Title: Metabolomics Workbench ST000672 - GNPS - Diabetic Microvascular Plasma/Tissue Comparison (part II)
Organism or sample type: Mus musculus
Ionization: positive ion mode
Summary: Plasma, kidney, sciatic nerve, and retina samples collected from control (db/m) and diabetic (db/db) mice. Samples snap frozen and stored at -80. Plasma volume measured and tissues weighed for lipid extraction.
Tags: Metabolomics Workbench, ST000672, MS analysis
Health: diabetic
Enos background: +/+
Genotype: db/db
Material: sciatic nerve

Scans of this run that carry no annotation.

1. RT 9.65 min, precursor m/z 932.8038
- weak [<10%]: 915.6992 897.7742 873.7136 872.6530 872.6180 850.6714 844.6873 635.5441 633.5353 632.5366 603.5297 601.5139 599.4976 184.0749 59.0637
- medium [10-50%]: 874.7113 845.6791
- strong [>50%]: 932.8026

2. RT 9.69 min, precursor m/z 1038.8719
- weak [<10%]: 264.2674
- medium [10-50%]: 1038.8805 620.5956 602.5843
- strong [>50%]: 1020.8763

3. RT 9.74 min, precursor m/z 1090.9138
- weak [<10%]: 630.6115
- medium [10-50%]: 646.6088 628.5981
- strong [>50%]: 1090.9071 1072.9037

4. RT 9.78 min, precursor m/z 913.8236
- weak [<10%]: 878.7207 659.4088 614.4821 603.5361 600.9500 576.5026 100.1126
- medium [10-50%]: 604.5353 601.5159 184.0724 89.1172
- strong [>50%]: 896.7304 602.5208 88.1137

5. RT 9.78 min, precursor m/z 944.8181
- weak [<10%]: 909.7369 647.5685 631.5610 625.5151 623.5057 617.5080 601.5196 337.2773 313.2513 184.0727
- medium [10-50%]: 649.5117 645.5447 603.5352
- strong [>50%]: 927.7458 886.7200 647.4993 599.5024 597.4852

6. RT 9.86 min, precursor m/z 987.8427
- weak [<10%]: 872.7049 184.0731
- medium [10-50%]: 987.8381 886.7204
- strong [>50%]: 900.7359

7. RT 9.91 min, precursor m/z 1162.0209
- weak [<10%]: 1126.9609 1096.9061 1057.0900 1044.8782 630.6122 630.5811 612.6087
- medium [10-50%]: 1074.9238 1056.9094
- strong [>50%]: 1162.0149

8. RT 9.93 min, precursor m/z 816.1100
- weak [<10%]: 797.6805 728.5640 185.0730 125.0034
- strong [>50%]: 184.0728

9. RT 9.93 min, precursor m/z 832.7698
- weak [<10%]: 577.5033 549.4888
- medium [10-50%]: 815.7059 601.5151 587.5004 575.4996 559.4697 547.4697 533.4529
- strong [>50%]: 573.4852 561.4856 535.4692

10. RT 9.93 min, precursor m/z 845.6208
- weak [<10%]: 261.2201
- medium [10-50%]: 810.7000 602.5175 599.4992 576.5020 575.4982 571.4679 549.4836 546.4566 545.4534
- strong [>50%]: 828.7087 600.5021 574.4855 573.4823 572.4710 550.4874 548.4705 547.4677

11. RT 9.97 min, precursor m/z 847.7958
- weak [<10%]: 812.7103 760.5804 578.5136 577.5080 572.4711 552.4959 551.4908
- medium [10-50%]: 830.7226 602.5173 601.5118 573.4826 549.4828 548.4718 547.4684
- strong [>50%]: 576.5021 575.4985 574.4871 550.4871

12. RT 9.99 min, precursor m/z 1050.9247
- weak [<10%]: 650.6411 624.6255 614.6166 604.5979 264.2676
- medium [10-50%]: 632.6295
- strong [>50%]: 1050.9175 1032.9073

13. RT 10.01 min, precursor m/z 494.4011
- weak [<10%]: 88.1080
- medium [10-50%]: 494.3985 103.1304 102.1413 88.1174
- strong [>50%]: 102.1280

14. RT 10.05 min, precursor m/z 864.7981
- weak [<10%]: 862.0430 605.5444 577.5168
- medium [10-50%]: 88.1136
- strong [>50%]: 864.7899

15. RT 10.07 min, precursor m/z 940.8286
- weak [<10%]: 305.2467 100.1114 59.0632
- medium [10-50%]: 923.7595 88.1140
- strong [>50%]: 940.8235

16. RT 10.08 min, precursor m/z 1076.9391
- weak [<10%]: 650.6399 614.6177 264.2681
- medium [10-50%]: 1076.9335 632.6295
- strong [>50%]: 1058.9231

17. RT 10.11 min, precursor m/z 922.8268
- weak [<10%]: 919.8275 887.7375 597.4790 339.2872 337.2706 287.2353
- medium [10-50%]: 651.5300 649.5146 627.5301 603.5297 599.4988 577.5101 313.2522
- strong [>50%]: 905.7540 625.5155 623.4999 601.5148 575.4998

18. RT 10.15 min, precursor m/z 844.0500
- weak [<10%]: 841.9988 659.5923
- strong [>50%]: 184.0746

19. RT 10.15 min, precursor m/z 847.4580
- weak [<10%]: 845.0416 812.7134 578.5173 577.5135 263.2363
- medium [10-50%]: 830.7250 602.5185 601.5148 552.5037 551.4993 548.4721 547.4686
- strong [>50%]: 576.5012 575.4984 574.4865 573.4832 550.4865 549.4836

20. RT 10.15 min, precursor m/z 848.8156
- weak [<10%]: 846.0458 813.7170 602.5183 579.5198 553.5064 552.5040 547.4681
- medium [10-50%]: 831.7292 603.5240 576.5023 573.4844 551.4926 550.4873 549.4821 548.4718
- strong [>50%]: 577.5082 575.4941 574.4876

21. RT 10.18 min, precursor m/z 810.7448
- weak [<10%]: 184.0723
- medium [10-50%]: 792.6639 648.6295 632.6371 618.6107 565.5053 564.5013 551.4959 550.4875 549.4850 539.4937 538.4879 535.4738 511.4548
- strong [>50%]: 630.6156 537.4796 536.4712 264.2686

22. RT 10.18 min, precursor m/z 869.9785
- weak [<10%]: 124.9988
- medium [10-50%]: 599.5035 575.4917
- strong [>50%]: 184.0729

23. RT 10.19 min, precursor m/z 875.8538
- weak [<10%]: 872.9835 840.7389 599.5016 573.4838 263.2358
- medium [10-50%]: 604.5308 603.5253 600.5046 580.5271 579.5227 574.4884
- strong [>50%]: 858.7503 602.5149 601.5100 578.5132 577.5081 576.5027 575.4977

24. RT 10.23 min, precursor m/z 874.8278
- weak [<10%]: 871.9854 839.7389 602.5212 599.4997 573.4838 339.2880 265.2519 263.2365
- medium [10-50%]: 857.7481 600.5034 579.5200 578.5201 576.5037 574.4880
- strong [>50%]: 603.5279 601.5124 577.5114 575.4978

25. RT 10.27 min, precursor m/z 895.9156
- weak [<10%]: 892.8657 622.4688 599.5137 598.4873 184.0729
- medium [10-50%]: 836.6360 836.6011 712.6251 89.1167
- strong [>50%]: 88.1136

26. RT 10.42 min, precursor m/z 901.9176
- weak [<10%]: 898.9207 628.5347 606.5445 576.5032 340.2921 339.2884 265.2518 264.2400 263.2365
- medium [10-50%]: 866.7618 600.5032 599.4995
- strong [>50%]: 884.7698 604.5317 603.5293 602.5164 601.5129

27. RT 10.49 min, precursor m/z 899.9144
- weak [<10%]: 812.5930 603.5385 577.5154
- medium [10-50%]: 604.5333 599.4999 184.0725
- strong [>50%]: 882.7579 602.5191 601.5167 600.5022

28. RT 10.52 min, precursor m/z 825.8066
- strong [>50%]: 552.5028 551.4991

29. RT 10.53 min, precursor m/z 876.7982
- weak [<10%]: 873.9978 605.1417 579.5183 579.4550 579.2711 579.0945 578.9047 578.5303 339.2881 313.2726 265.2514 239.2366
- medium [10-50%]: 859.7671 605.5368 575.4979
- strong [>50%]: 876.7911 603.5276 577.5127

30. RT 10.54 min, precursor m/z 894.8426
- weak [<10%]: 835.6509 835.6249 835.5974 834.7637 834.7286 711.6258 711.6066 689.6324 620.5445 607.5487 594.5385 578.5176 577.5111 552.4863 184.0761 60.0834
- medium [10-50%]: 88.1125
- strong [>50%]: 894.8401

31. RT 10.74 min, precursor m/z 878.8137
- weak [<10%]: 876.0070 861.7838 607.5374 607.1568 606.5764 579.0888 578.5219 267.2669 265.2514 239.2358
- medium [10-50%]: 551.4997
- strong [>50%]: 878.8065 605.5431 579.5269 577.5125

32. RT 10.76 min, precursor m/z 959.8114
- weak [<10%]: 901.7419 858.6893 605.5458 579.5304 577.5052 184.0737
- strong [>50%]: 872.7000

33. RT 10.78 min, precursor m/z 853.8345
- medium [10-50%]: 579.5310 551.4992
- strong [>50%]: 580.5342 552.5027

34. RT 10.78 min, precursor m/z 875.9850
- weak [<10%]: 788.6071 690.6408 603.5292 184.0732
- medium [10-50%]: 858.7598 604.5333 601.5138 577.5158
- strong [>50%]: 602.5191 578.5189 576.5041 575.5025

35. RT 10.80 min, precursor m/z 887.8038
- weak [<10%]: 870.7949 869.7924 631.5611 607.5593 602.5161 590.5559 589.5499 588.5413 587.5314 577.5157 184.0732
- medium [10-50%]: 605.5461 603.5316
- strong [>50%]: 887.7975

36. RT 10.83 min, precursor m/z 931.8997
- weak [<10%]: 928.8695 657.5769 576.5040 575.4997
- medium [10-50%]: 914.8190 658.5809 633.5793 630.5496 629.5464 606.5496 605.5468 602.5187 601.5153
- strong [>50%]: 634.5803 632.5637 631.5611 604.5331 603.5302

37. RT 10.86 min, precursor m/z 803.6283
- weak [<10%]: 786.6222 786.5861 785.5555 702.5576 687.6124 339.2997
- medium [10-50%]: 662.6135 413.2666 184.0718
- strong [>50%]: 803.6325 688.6275

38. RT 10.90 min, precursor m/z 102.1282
- weak [<10%]: 74.0988 72.0834 57.0745
- medium [10-50%]: 60.0844 60.0480 58.0682
- strong [>50%]: 102.1293

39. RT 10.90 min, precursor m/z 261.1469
- weak [<10%]: 220.0588 201.0239 166.0874 160.0310 102.1298 88.1161
- medium [10-50%]: 219.1065 201.0633 201.0399 200.0665 177.0902 160.0040 141.0397 140.0034 99.9782 98.9935
- strong [>50%]: 141.0008 98.9761

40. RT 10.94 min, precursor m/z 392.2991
- weak [<10%]: 280.1625 279.1566 168.0372
- medium [10-50%]: 167.0338
- strong [>50%]: 150.0269 149.0238

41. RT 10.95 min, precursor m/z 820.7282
- weak [<10%]: 803.7021 733.5532 719.5308 635.5836 603.5224 578.4919 564.5377 563.5374 538.5195 523.5132 521.5218 521.4573 184.0726
- medium [10-50%]: 575.4993 549.4830 547.4728 523.4723
- strong [>50%]: 820.7322

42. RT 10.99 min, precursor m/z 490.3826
- weak [<10%]: 403.0841 318.0963 102.1300 84.0832 83.0864
- medium [10-50%]: 88.1129
- strong [>50%]: 490.3875 100.1133

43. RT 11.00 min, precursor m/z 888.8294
- weak [<10%]: 703.6588 631.5737 617.5823 615.5718 605.5416 593.5756 587.5408 575.4981 573.4860 565.5580 563.5439 184.0732
- medium [10-50%]: 871.8061 603.5321 601.5172 591.5674 589.5508
- strong [>50%]: 888.8199

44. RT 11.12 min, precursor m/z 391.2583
- weak [<10%]: 279.1590
- medium [10-50%]: 167.0339
- strong [>50%]: 149.0234

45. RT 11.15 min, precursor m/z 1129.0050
- weak [<10%]: 1111.9755 857.7559 837.7310 831.7421 829.7219 603.5333 601.5154 551.5051 261.2206
- medium [10-50%]: 855.7388 599.4984 577.5161 575.4987 573.4833
- strong [>50%]: 1129.0033

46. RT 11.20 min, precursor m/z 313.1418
- weak [<10%]: 296.1327 278.2167 239.0643 222.1187 121.0333 65.0387
- medium [10-50%]: 313.1415 296.1904 205.0865
- strong [>50%]: 149.0237 91.0555

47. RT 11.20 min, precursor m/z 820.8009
- weak [<10%]: 818.0886 803.7041 761.6059 705.6528 577.5184 575.5688 561.5563 535.5333
- medium [10-50%]: 762.5906 575.4989 549.5536 549.4843 547.4681 523.4706 521.5227 521.4549
- strong [>50%]: 820.7965 547.5378

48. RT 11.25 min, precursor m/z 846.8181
- weak [<10%]: 811.7045 575.5675 551.5006 547.5398 185.0753
- medium [10-50%]: 846.8212 829.7213 788.6125 601.5145 573.5574 549.5573 547.4691 184.0722
- strong [>50%]: 661.6062 575.4995 573.4844 549.4841

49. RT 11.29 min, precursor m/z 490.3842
- weak [<10%]: 473.2906 391.3146 313.2672 102.1323 88.1141 83.0862
- medium [10-50%]: 100.1137
- strong [>50%]: 490.3831

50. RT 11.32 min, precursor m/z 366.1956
- medium [10-50%]: 366.1943 201.0481 88.1134
- strong [>50%]: 279.0937

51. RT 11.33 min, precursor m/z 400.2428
- weak [<10%]: 339.9721 319.1855 279.1367 121.0679
- medium [10-50%]: 383.2862 383.2724 271.1555
- strong [>50%]: 88.1135

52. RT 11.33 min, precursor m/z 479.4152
- medium [10-50%]: 89.1166
- strong [>50%]: 88.1135

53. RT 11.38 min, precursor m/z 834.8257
- weak [<10%]: 817.7722 775.5612 747.4905 719.6699 661.6047 651.5922 577.5160 575.5009 563.5007 561.4865 537.4926 535.4792 519.5079 184.0729
- medium [10-50%]: 563.5735
- strong [>50%]: 834.8207 561.5572 535.5419

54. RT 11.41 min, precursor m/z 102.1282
- weak [<10%]: 74.0990 72.0830
- medium [10-50%]: 60.0846 58.0689
- strong [>50%]: 102.1295 60.0481

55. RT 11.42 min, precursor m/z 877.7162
- weak [<10%]: 860.7799 580.5312 579.5283 575.5015
- medium [10-50%]: 603.5312 576.5065
- strong [>50%]: 604.5353 578.5202 577.5153

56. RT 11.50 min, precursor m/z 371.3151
- weak [<10%]: 147.0655 89.1156
- medium [10-50%]: 355.0668 311.2021 310.9607 277.1829 270.2235 259.1913 241.1740 137.0634 123.1131 111.0433 102.1252 101.0627 59.0648
- strong [>50%]: 268.2677 129.0519 88.1124

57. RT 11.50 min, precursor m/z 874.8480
- weak [<10%]: 575.5732
- medium [10-50%]: 857.7502 689.6401 603.5312 184.0724
- strong [>50%]: 601.5165 577.5161 575.5013

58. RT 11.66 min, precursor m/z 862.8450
- weak [<10%]: 761.5850 689.6416 603.5314 577.5880 577.5155 575.5746 575.4996 565.5152 561.5571 547.5440 533.5257 519.5117
- medium [10-50%]: 591.6045 589.5884 589.5162 563.5731 563.5015
- strong [>50%]: 862.8514

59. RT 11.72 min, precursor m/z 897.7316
- weak [<10%]: 894.8588 880.7417 838.6202 810.6077 712.6253 690.6427 602.5154 600.5041 599.5016 598.4860 207.9980 184.0727
- strong [>50%]: 897.7212

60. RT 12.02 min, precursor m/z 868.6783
- weak [<10%]: 851.7069 810.5987 809.5914 808.5921 781.5617 724.4988 685.6027 683.5888 663.6227 661.6086 600.5018 597.4863 573.4841 571.4711 207.9966 184.0728
- medium [10-50%]: 783.5653
- strong [>50%]: 868.6711
